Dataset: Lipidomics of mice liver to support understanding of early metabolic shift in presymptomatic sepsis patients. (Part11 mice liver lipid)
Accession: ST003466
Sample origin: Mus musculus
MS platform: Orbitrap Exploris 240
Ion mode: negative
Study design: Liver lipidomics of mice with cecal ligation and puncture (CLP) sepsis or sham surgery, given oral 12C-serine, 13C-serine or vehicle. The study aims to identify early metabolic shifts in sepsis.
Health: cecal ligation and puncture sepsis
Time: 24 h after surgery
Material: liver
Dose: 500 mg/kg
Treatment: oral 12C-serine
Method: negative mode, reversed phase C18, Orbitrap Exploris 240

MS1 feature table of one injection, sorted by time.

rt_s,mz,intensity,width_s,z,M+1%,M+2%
480,1134.149,6.5e4,5,-,-,-
481,249.978,3.9e5,3,-,-,-
481,1092.103,3.4e5,7,1,55,35
481,239.949,2.3e5,3,-,-,-
481,241.056,2.0e5,10,-,-,-
481,1023.433,1.2e5,5,-,-,-
481,1065.211,1.1e5,8,1,106,62
481,885.458,1.0e5,21,-,-,-
481,261.892,1.0e5,11,-,-,-
481,1038.129,9.8e4,4,1,83,-
481,570.846,9.4e4,10,-,-,-
481,257.819,9.0e4,10,-,-,-
481,231.918,7.9e4,8,-,-,-
481,1046.430,7.9e4,16,1,85,-
481,274.960,7.0e4,15,-,-,-
482,387.097,3.0e5,10,-,-,-
482,742.539,1.2e5,9,1,50,-
482,378.918,1.1e5,10,-,-,-
482,1064.222,9.9e4,8,-,-,-
482,1028.193,9.8e4,6,-,-,-
482,298.047,8.7e4,7,-,-,-
482,892.467,8.3e4,13,-,-,-
482,955.446,6.6e4,10,-,-,-
482,946.202,3.5e5,9,-,-,-
482,963.472,3.3e5,12,1,37,-
482,1071.180,3.2e5,8,-,-,-
482,977.230,3.1e5,8,-,-,-
482,1090.105,2.4e5,7,-,-,-
482,224.027,1.7e5,9,-,-,-
482,980.230,1.6e5,9,1,55,-
482,952.431,1.5e5,20,-,-,-
482,995.198,1.5e5,10,-,-,-
482,1098.443,1.4e5,10,-,-,-
482,910.452,1.0e5,12,-,-,-
482,1160.413,9.8e4,10,-,-,-
482,979.450,9.7e4,10,-,-,-
482,976.233,8.6e4,7,-,-,-
482,906.451,8.5e4,10,1,87,-
482,1077.112,8.3e4,8,-,-,-
482,389.094,7.2e4,8,-,-,-
482,741.159,6.4e4,10,-,-,-
482,1075.113,6.4e4,4,-,-,-
483,461.116,2.6e5,10,1,42,-
483,884.473,1.9e5,9,-,-,-
483,1092.426,1.7e5,10,1,59,32
483,879.508,1.4e5,12,-,-,-
483,916.471,1.2e5,13,1,62,-
483,1102.133,1.1e5,9,-,-,-
483,927.501,1.0e5,12,-,-,-
483,805.534,7.3e4,7,-,-,-
484,862.490,3.3e5,10,1,52,21
484,297.047,3.2e5,10,-,-,-
484,240.059,2.4e5,10,-,-,-
484,884.465,1.9e5,7,-,-,-
484,288.936,1.8e5,14,-,-,-
484,898.505,1.6e5,9,1,53,-
484,507.121,1.1e5,10,-,-,-
484,827.518,9.9e4,11,-,-,-
484,982.532,9.0e4,19,1,70,-
484,434.872,8.8e4,14,-,-,-
484,902.500,8.4e4,22,-,-,-
484,669.119,7.4e4,8,-,-,-
484,946.439,7.3e4,10,-,-,-
484,948.182,2.9e5,10,-,-,-
484,1024.438,2.5e5,10,-,-,-
484,776.521,2.1e5,8,1,48,-
484,849.494,2.0e5,18,-,-,-
484,920.563,1.4e5,11,1,50,-
484,946.492,1.2e5,12,1,73,-
484,1017.523,1.1e5,8,1,69,-
484,969.491,9.7e4,10,-,-,-
484,841.578,9.7e4,9,-,-,-
484,579.070,8.9e4,8,1,45,-
484,994.486,8.5e4,9,-,-,-
484,1036.473,7.5e4,8,-,-,-
484,1085.510,6.5e4,4,-,-,-
485,926.498,2.7e5,10,-,-,-
485,955.553,2.2e5,7,1,54,-
485,978.441,1.2e5,12,-,-,-
486,896.482,2.1e5,19,-,-,-
486,774.536,1.8e5,9,-,-,-
486,865.590,1.7e5,9,-,-,-
486,796.597,1.4e5,9,-,-,-
486,463.114,7.0e4,10,-,-,-
486,949.180,2.2e5,10,1,60,-
486,840.576,2.0e5,10,-,-,-
486,897.185,1.5e5,9,1,85,50
486,874.161,1.2e5,12,-,-,-
486,792.541,7.3e4,13,-,-,-
486,933.106,7.2e4,6,1,86,-
486,1026.442,7.1e4,20,-,-,-
486,495.245,6.8e4,17,-,-,-
487,869.165,3.9e5,10,-,-,-
487,871.163,3.8e5,10,1,66,-
487,947.184,3.1e5,13,-,-,-
487,896.185,1.6e5,10,-,-,-
487,879.594,1.3e5,7,-,-,-
487,904.154,1.2e5,7,-,-,-
487,909.449,1.2e5,12,-,-,-
487,903.153,1.1e5,7,-,-,-
487,927.561,1.1e5,9,1,51,-
487,265.148,7.1e4,45,-,-,-
487,911.567,6.4e4,8,-,-,-
488,773.533,4.0e5,8,-,-,-
488,870.165,3.5e5,9,-,-,-
488,343.994,1.6e5,49,-,-,-
488,866.594,1.4e5,7,1,33,-
488,1480.037,3.2e5,7,1,103,45
488,817.177,1.6e5,6,1,48,26
488,905.151,1.2e5,8,1,57,-
488,814.477,6.4e4,5,-,-,-
489,491.359,3.1e5,14,-,-,-
489,873.161,1.7e5,12,-,-,-
489,914.458,1.5e5,12,-,-,-
489,1467.112,1.2e5,6,1,64,-
489,929.434,8.9e4,11,-,-,-
490,848.487,4.0e5,16,-,-,-
490,714.591,2.8e5,10,1,54,-
490,799.480,2.6e5,11,-,-,-
490,846.471,2.6e5,10,1,23,-
490,815.178,2.0e5,7,-,-,-
490,1042.411,1.8e5,12,-,-,-
490,816.178,1.7e5,8,-,-,-
490,277.184,1.2e5,12,-,-,-
490,897.481,9.5e4,15,-,-,-
490,890.533,9.5e4,9,-,-,-
490,785.505,6.9e4,12,-,-,-
490,421.226,2.0e5,14,-,-,-
490,918.407,9.6e4,12,1,58,-
490,973.422,9.1e4,12,-,-,-
490,986.394,7.4e4,12,-,-,-
490,868.431,7.4e4,8,-,-,-
491,567.088,3.4e5,7,1,48,30
491,231.932,2.2e5,17,-,-,-
491,981.444,1.3e5,14,-,-,-
491,859.434,1.3e5,12,-,-,-
491,928.426,1.2e5,11,-,-,-
491,880.197,7.4e4,7,3,182,-
492,810.566,1.6e5,10,-,-,-
492,521.082,1.5e5,8,1,52,30
492,901.441,1.1e5,9,-,-,-
492,886.534,1.1e5,15,-,-,-
492,996.414,9.2e4,12,-,-,-
492,970.417,7.9e4,17,1,67,-
492,814.433,6.8e4,11,-,-,-
492,772.465,4.0e5,11,1,49,-
492,798.469,3.3e5,10,-,-,-
492,1498.088,1.8e5,8,1,86,-
492,902.426,1.6e5,11,-,-,-
492,926.464,1.5e5,6,1,61,-
492,777.503,1.5e5,10,1,48,-
492,860.439,1.4e5,8,1,73,89
492,248.960,1.1e5,71,-,-,-
492,862.597,8.9e4,9,-,-,-
492,856.435,8.5e4,12,-,-,-
492,881.542,7.4e4,9,-,-,-
492,905.433,6.5e4,12,-,-,-
492,920.487,6.5e4,7,-,-,-
493,1452.005,3.3e5,8,1,89,54
493,788.523,2.9e5,10,-,-,-
493,834.451,2.3e5,11,1,50,-
493,866.456,1.8e5,12,1,55,-
493,492.362,1.4e5,16,-,-,-
493,944.468,1.3e5,10,-,-,-
493,1043.415,1.1e5,13,1,47,-
493,879.196,7.0e4,7,-,-,-
494,974.423,3.0e5,11,1,44,-
494,980.440,2.8e5,12,-,-,-
494,813.479,2.0e5,10,-,-,-
494,840.453,1.3e5,11,1,47,-
494,1110.399,1.0e5,14,1,55,-
494,811.569,9.5e4,11,-,-,-
494,836.437,8.0e4,9,-,-,-
494,930.430,6.9e4,11,-,-,-
494,918.470,2.1e5,9,1,59,-
494,774.464,1.5e5,11,1,46,-
494,896.426,1.2e5,10,-,-,-
494,1048.428,1.1e5,17,-,-,-
494,595.100,9.0e4,6,-,-,-
495,958.533,4.0e5,12,1,54,19
495,818.547,2.6e5,9,-,-,-
495,1026.520,2.1e5,11,1,44,-
495,791.560,1.8e5,5,1,35,-
495,964.550,1.7e5,12,1,53,-
495,958.444,9.4e4,9,-,-,-
495,636.278,7.8e4,11,1,51,-
495,904.425,7.5e4,12,-,-,-
495,903.431,7.4e4,12,-,-,-
495,934.442,7.3e4,14,-,-,-
495,1088.491,6.5e4,13,-,-,-
495,814.501,1.4e5,9,-,-,-
495,948.509,6.5e4,7,-,-,-
496,845.564,9.5e4,11,-,-,-
496,467.190,7.8e4,27,-,-,-
496,1094.508,7.4e4,11,-,-,-
497,306.937,1.7e5,23,-,-,-
497,569.498,1.3e5,9,-,-,-
497,815.502,8.0e4,7,-,-,-
498,502.137,1.9e5,25,1,35,-
498,229.920,1.4e5,33,-,-,-
